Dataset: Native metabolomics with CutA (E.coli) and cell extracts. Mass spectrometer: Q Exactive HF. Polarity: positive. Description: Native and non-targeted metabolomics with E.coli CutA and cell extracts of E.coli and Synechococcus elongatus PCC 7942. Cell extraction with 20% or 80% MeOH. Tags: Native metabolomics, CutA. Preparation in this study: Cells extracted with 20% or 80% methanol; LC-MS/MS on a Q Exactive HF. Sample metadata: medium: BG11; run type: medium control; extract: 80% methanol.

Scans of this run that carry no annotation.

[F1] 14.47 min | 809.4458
strong (>30%): 270.9857 329.0274 553.2057 583.2525 809.4440
medium (5-30%): 90.9777 271.1648 288.9962 301.2120
weak (<5%): 226.9503

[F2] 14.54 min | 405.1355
strong (>30%): 115.9644 133.9748
medium (5-30%): 128.0012 145.0158 155.9956 173.0475 211.0991 213.9313 231.9419 241.1095

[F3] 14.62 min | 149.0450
strong (>30%): 91.0579 93.0374 121.0288 149.0448
medium (5-30%): 65.0393 73.0473 75.0266 121.0390

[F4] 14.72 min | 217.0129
strong (>30%): 100.0247 163.9865 181.9968 193.9967 212.0075
medium (5-30%): 111.0445 118.0354 140.9704 170.9640 188.9916

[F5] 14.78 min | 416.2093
strong (>30%): 74.0971
medium (5-30%): 58.0660 181.1448 303.3369
weak (<5%): 118.9246 273.3140

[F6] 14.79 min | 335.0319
strong (>30%): 149.0122 242.9848 260.9950
medium (5-30%): 131.0016 167.0229 186.9586 204.9692 228.9699 284.0103
weak (<5%): 246.9800

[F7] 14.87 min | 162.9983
strong (>30%): 116.9663 139.9822
medium (5-30%): 80.9456 97.0080 98.9560 121.9583 145.0079 151.0183
weak (<5%): 125.0030 133.0072

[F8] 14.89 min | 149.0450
strong (>30%): 73.0475 91.0578 93.0380 121.0287 149.0442
medium (5-30%): 65.0392 75.0266 115.9704 121.0383 133.0148

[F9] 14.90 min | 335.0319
strong (>30%): 149.0123 242.9848 260.9955
medium (5-30%): 131.0018 167.0231 186.9582 220.0600 220.0852
weak (<5%): 284.0130 303.3249

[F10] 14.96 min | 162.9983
strong (>30%): 116.9665 139.9823
medium (5-30%): 80.9456 97.0080 98.9561 133.0080 145.0073 151.0182
weak (<5%): 135.0231 137.0391

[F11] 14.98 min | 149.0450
strong (>30%): 73.0474 91.0578 93.0375 121.0290 149.0446
medium (5-30%): 65.0391 75.0267 115.9708

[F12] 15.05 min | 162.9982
strong (>30%): 116.9664 139.9821
medium (5-30%): 80.9455 97.0079 98.9558 137.0390 145.0076 151.0182
weak (<5%): 133.0078 135.0232

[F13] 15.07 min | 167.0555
strong (>30%): 69.0704 167.0554

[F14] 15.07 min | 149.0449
strong (>30%): 73.0472 91.0578 93.0369 121.0289 149.0445
medium (5-30%): 65.0392 75.0267 109.9207 115.9704 116.9662

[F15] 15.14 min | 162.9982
strong (>30%): 116.9664 139.9822
medium (5-30%): 80.9456 97.0080 98.9558 133.0075 145.0078 151.0179
weak (<5%): 135.0232 137.0392

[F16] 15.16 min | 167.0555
strong (>30%): 167.0551
medium (5-30%): 69.0703 79.0546 118.9634 124.1113

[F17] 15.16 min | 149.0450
strong (>30%): 73.0476 91.0578 93.0370 121.0284 149.0447
medium (5-30%): 65.0392 75.0266 121.0388 125.0859 147.1471

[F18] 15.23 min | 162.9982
strong (>30%): 116.9664 139.9822 151.0181
medium (5-30%): 80.9455 97.0080 98.9561 133.0076 135.0233 137.0391 145.0077

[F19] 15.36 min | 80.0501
strong (>30%): 53.0029 80.0500
medium (5-30%): 53.9979
weak (<5%): 53.2008 58.5199

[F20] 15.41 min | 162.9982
strong (>30%): 97.0080 116.9665 139.9822 151.0183
medium (5-30%): 80.9456 125.0028 133.0075 135.0233 137.0389 145.0080

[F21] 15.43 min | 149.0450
strong (>30%): 73.0472 75.0267 91.0579 93.0374 121.0285 149.0443
medium (5-30%): 65.0392 80.9542 89.8663

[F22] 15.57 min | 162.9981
strong (>30%): 97.0080 116.9664 139.9821 151.0183
medium (5-30%): 80.9455 98.9562 133.0076 135.0229 137.0391 145.0076

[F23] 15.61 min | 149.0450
strong (>30%): 73.0474 91.0579 93.0373 121.0287 149.0447
medium (5-30%): 65.0389 75.0267 115.9704 121.0377 133.0141

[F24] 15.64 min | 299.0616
strong (>30%): 285.0281 299.0618
medium (5-30%): 91.0575 150.8672 268.9966 281.0491 283.0308
weak (<5%): 82.1049

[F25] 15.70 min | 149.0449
strong (>30%): 73.0474 91.0579 93.0373 121.0286 149.0444
medium (5-30%): 65.0391 75.0268 121.0639

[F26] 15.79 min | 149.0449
strong (>30%): 73.0474 91.0579 93.0374 149.0446
medium (5-30%): 51.9589 54.0210 65.0391 75.0267 115.9703 121.0285

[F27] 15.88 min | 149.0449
strong (>30%): 73.0474 91.0579 93.0373 149.0450
medium (5-30%): 65.0391 75.0266 92.0125 121.0285 121.0385 134.9051

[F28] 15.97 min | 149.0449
strong (>30%): 73.0474 91.0579 93.0373 149.0446
medium (5-30%): 65.0391 75.0267 121.0284

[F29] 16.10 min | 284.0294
strong (>30%): 91.0579 269.9759 269.9997
medium (5-30%): 91.0366 268.9763

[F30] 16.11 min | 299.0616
strong (>30%): 268.9968 285.0274 299.0615
medium (5-30%): 73.0473 91.0579 93.0540 227.0409 267.0180 283.0266 283.0545

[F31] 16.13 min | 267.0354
strong (>30%): 73.0474 91.0578 229.0020
medium (5-30%): 72.8790 109.8480 252.9827

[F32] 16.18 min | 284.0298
strong (>30%): 91.0578 269.9779 269.9986
medium (5-30%): 73.0473 75.0444 103.0772

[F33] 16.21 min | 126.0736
strong (>30%): 75.0267 77.0423 93.0371
medium (5-30%): 59.0318 61.0111 79.0214 79.9695 84.0449 103.0573

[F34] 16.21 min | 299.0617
strong (>30%): 268.9962 285.0279
medium (5-30%): 73.0472 91.0579 93.0545 227.0394 267.0191 283.0495 299.0621
weak (<5%): 225.0421

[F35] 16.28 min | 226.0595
strong (>30%): 57.9916 84.0877 120.0562

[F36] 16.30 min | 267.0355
strong (>30%): 73.0474 91.0578 229.0017
medium (5-30%): 221.9719 227.0222 247.0130 251.0052 252.9830 265.0212 267.0349

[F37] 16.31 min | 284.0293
strong (>30%): 73.0474 91.0580 269.9752 269.9983
medium (5-30%): 65.8813 93.0549 214.0899 268.0185

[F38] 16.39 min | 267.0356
strong (>30%): 73.0474 91.0578
medium (5-30%): 221.9798 227.0215 229.0015 247.0111 252.9832 265.0207 267.0342
weak (<5%): 195.0753

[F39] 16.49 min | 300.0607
strong (>30%): 269.9970 286.0287
medium (5-30%): 91.0578 102.0079 284.0519 300.0629

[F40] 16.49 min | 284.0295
strong (>30%): 91.0579 269.9737 269.9976
medium (5-30%): 73.0474 92.0575 93.0547 268.9988

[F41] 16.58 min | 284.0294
strong (>30%): 91.0578 269.9736 269.9972
medium (5-30%): 73.0472 74.0466 93.0547 182.1772 267.9990

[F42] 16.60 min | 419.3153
strong (>30%): 57.0706 71.0862 85.1016 149.0234

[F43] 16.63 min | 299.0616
strong (>30%): 268.9966 285.0280
medium (5-30%): 73.0473 91.0580 93.0545 225.0435 227.0404 283.0523 299.0602
weak (<5%): 267.0183

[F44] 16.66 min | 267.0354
strong (>30%): 73.0475 91.0578
medium (5-30%): 224.1797 227.0221 229.0018 241.8394 247.0123 252.9841 265.0204 267.0342

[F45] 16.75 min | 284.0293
strong (>30%): 91.0578 269.9767 270.0000
medium (5-30%): 61.0892 78.9731 92.0569 93.0543 113.1197 115.8852 280.8958

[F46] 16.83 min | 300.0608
strong (>30%): 269.9964 286.0286
medium (5-30%): 91.0574 202.8507 284.0504 285.0280

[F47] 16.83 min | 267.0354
strong (>30%): 73.0474 91.0578 229.0019
medium (5-30%): 221.9786 223.0277 227.0222 247.0109 252.9836 265.0216 267.0343

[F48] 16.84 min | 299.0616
strong (>30%): 91.0578 268.9966 285.0281
medium (5-30%): 73.0472 93.0545 227.0388 283.0511 299.0613
weak (<5%): 92.0573 284.0324

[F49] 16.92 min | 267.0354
strong (>30%): 73.0474 91.0579 229.0024
medium (5-30%): 211.0281 227.0201 247.0119 252.9830 265.0220 267.0345

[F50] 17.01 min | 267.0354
strong (>30%): 73.0475 91.0579
medium (5-30%): 225.1415 227.0227 229.0008 252.9840 265.0209 267.0346

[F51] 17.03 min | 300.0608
strong (>30%): 269.9963 286.0290
medium (5-30%): 91.0577 91.9283 100.0797 186.1237

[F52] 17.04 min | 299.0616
strong (>30%): 268.9971 285.0278
medium (5-30%): 73.0474 91.0578 93.0545 227.0401 283.0496 299.0615
weak (<5%): 75.0443 267.0192

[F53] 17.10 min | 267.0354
strong (>30%): 73.0474 91.0579
medium (5-30%): 221.9654 221.9906 227.0221 229.0014 247.0115 252.9839 265.0201 267.0341

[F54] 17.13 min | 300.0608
strong (>30%): 91.0579 269.9969 286.0290
medium (5-30%): 136.0054 222.9923 223.0139

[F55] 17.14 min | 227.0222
strong (>30%): 113.9638 162.9154 221.2770

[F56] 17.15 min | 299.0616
strong (>30%): 268.9977 285.0280
medium (5-30%): 73.0471 91.0578 93.0546 220.2758 227.0394 267.0172 283.0497 299.0607

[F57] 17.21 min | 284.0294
strong (>30%): 91.0580 269.9747 269.9975
medium (5-30%): 73.0473 93.0549 219.9115 269.0004

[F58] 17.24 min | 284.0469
strong (>30%): 73.0472 91.0575 269.9747 269.9981 284.0484
medium (5-30%): 52.9337 93.0545 110.8409 228.0407 268.0187

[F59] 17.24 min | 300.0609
strong (>30%): 220.2757 286.0288
medium (5-30%): 91.0582 134.8902 140.8657 269.9955 285.0288

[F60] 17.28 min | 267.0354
strong (>30%): 73.0474 91.0579
medium (5-30%): 224.1810 227.0221 229.0015 252.9832 265.0204 267.0344
weak (<5%): 60.0474 211.0273

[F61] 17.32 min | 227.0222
strong (>30%): 99.3868 156.8355

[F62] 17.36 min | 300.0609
strong (>30%): 269.9966 286.0291
medium (5-30%): 91.0576 285.0279

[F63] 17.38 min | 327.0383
strong (>30%): 91.0579
medium (5-30%): 73.0473 218.9616 268.9788 270.9950 285.0090 289.0049
weak (<5%): 149.9087

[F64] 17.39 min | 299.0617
strong (>30%): 268.9967 285.0280
medium (5-30%): 73.0475 91.0578 93.0542 227.0408 267.0183 283.0507 299.0619
weak (<5%): 284.0293

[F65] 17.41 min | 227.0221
strong (>30%): 58.3669 60.1994 68.4599 100.7490 133.1926 175.7380 221.8945

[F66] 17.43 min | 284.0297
strong (>30%): 73.0475 91.0579 269.9750 269.9979
medium (5-30%): 75.0439 92.0566 119.0544 267.9953

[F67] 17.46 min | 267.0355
strong (>30%): 73.0474 91.0578
medium (5-30%): 211.0259 227.0215 229.0011 252.9834 265.0205 267.0344
weak (<5%): 225.0426 247.0135

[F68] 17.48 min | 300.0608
strong (>30%): 269.9962 286.0284
medium (5-30%): 67.0230 91.0579 197.7911 284.0490 285.0334

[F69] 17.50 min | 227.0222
strong (>30%): 52.1244 57.3453 63.8581 66.8567 77.7961 83.0860 100.8139

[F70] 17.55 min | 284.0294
strong (>30%): 73.0472 91.0579 222.8026 269.9763 269.9985
medium (5-30%): 93.0549 137.1827 267.9950 276.0710

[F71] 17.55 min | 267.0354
strong (>30%): 73.0474 91.0578
medium (5-30%): 227.0222 229.0018 247.0123 252.9832 265.0216 267.0339
weak (<5%): 224.8874 225.0427

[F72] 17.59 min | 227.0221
strong (>30%): 69.0703 122.1432 153.0153 153.0299 193.2272

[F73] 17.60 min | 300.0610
strong (>30%): 269.9964 286.0288
medium (5-30%): 52.9871 73.0476 91.0579 167.1361

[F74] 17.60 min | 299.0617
strong (>30%): 268.9966 285.0280
medium (5-30%): 73.0474 91.0579 93.0545 227.0397 267.0171 283.0495 299.0609
weak (<5%): 225.0434

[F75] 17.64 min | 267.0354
strong (>30%): 73.0474 91.0579
medium (5-30%): 211.0282 221.9670 221.9895 227.0222 229.0009 252.9834 265.0214 267.0344

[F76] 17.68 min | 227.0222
strong (>30%): 59.8915 66.9241 69.0704 78.9324 124.9727 138.1720 171.8987 220.2681
medium (5-30%): 120.0183

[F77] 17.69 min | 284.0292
strong (>30%): 73.0473 91.0580 269.9767 269.9992
medium (5-30%): 61.9582 92.0571 93.0546

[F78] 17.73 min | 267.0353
strong (>30%): 73.0474 91.0578 229.0010
medium (5-30%): 221.9768 227.0207 247.0105 252.9829 265.0192 267.0346
weak (<5%): 114.0748

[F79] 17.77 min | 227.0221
strong (>30%): 69.0704 220.2677
medium (5-30%): 54.3396

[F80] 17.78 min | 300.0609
strong (>30%): 269.9968 286.0282
medium (5-30%): 52.9805 73.0473 91.0575 93.0549 93.9832 99.1098 196.9663

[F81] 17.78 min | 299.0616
strong (>30%): 268.9967 285.0280
medium (5-30%): 73.0473 91.0579 93.0546 227.0398 283.0488 299.0618
weak (<5%): 267.0177 284.0302

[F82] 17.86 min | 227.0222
strong (>30%): 220.2839
medium (5-30%): 55.0346 63.6689 91.4810

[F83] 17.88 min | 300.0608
strong (>30%): 269.9964 286.0297
medium (5-30%): 61.0779 91.0577 284.0514 300.0625

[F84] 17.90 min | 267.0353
strong (>30%): 73.0474 91.0578
medium (5-30%): 225.0435 227.0225 229.0014 247.0125 252.9830 265.0201 267.0349
weak (<5%): 225.9273

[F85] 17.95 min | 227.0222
strong (>30%): 66.9172 69.0704 98.1325

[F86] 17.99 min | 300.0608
strong (>30%): 269.9965 286.0280
medium (5-30%): 73.0474 91.0574 94.0054 96.8993 268.9961 284.0505 285.0277
